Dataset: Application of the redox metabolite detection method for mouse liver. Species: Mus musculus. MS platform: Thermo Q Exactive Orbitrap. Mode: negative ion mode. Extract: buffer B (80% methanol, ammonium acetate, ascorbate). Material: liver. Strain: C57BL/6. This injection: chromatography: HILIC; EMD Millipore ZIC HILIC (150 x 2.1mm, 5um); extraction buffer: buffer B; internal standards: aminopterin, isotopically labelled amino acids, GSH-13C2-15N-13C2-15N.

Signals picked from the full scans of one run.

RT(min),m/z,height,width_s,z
2.24,270.062,3.0e4,8,-
2.24,125.097,2.9e4,9,-
2.24,647.346,2.8e4,12,-
2.24,285.171,2.6e4,9,-
2.24,130.993,2.5e4,6,-
2.24,86.000,2.4e4,6,-
2.24,139.077,2.4e4,7,-
2.24,823.584,2.3e4,6,-
2.24,96.287,2.2e4,15,-
2.25,297.673,3.7e4,4,2
2.25,347.062,3.3e4,8,-
2.25,296.164,2.6e4,5,-
2.26,487.307,1.4e5,17,1
2.26,431.230,1.3e5,9,1
2.26,229.108,5.0e4,8,-
2.26,320.151,4.9e4,6,-
2.26,790.542,4.5e4,15,-
2.26,288.619,3.7e4,7,-
2.26,269.176,3.1e4,3,-
2.26,499.307,2.8e4,6,-
2.26,221.155,2.7e4,23,-
2.26,341.281,2.2e4,10,-
2.28,345.208,6.2e4,21,-
2.28,277.156,5.3e4,7,-
2.28,305.187,4.2e4,9,-
2.28,359.187,3.5e4,9,-
2.29,187.007,1.2e5,9,-
2.29,249.150,1.1e5,18,1
2.29,209.055,4.6e4,12,-
2.29,151.077,4.4e4,40,-
2.29,117.929,3.9e4,15,-
2.29,474.331,2.9e4,18,-
2.29,163.077,2.4e4,10,-
2.29,140.035,2.2e4,6,-
2.30,256.155,3.5e4,9,-
2.31,207.058,1.4e5,12,-
2.31,159.103,4.9e4,16,-
2.31,259.046,3.7e4,12,-
2.31,103.999,3.4e4,13,-
2.31,112.040,2.8e4,31,-
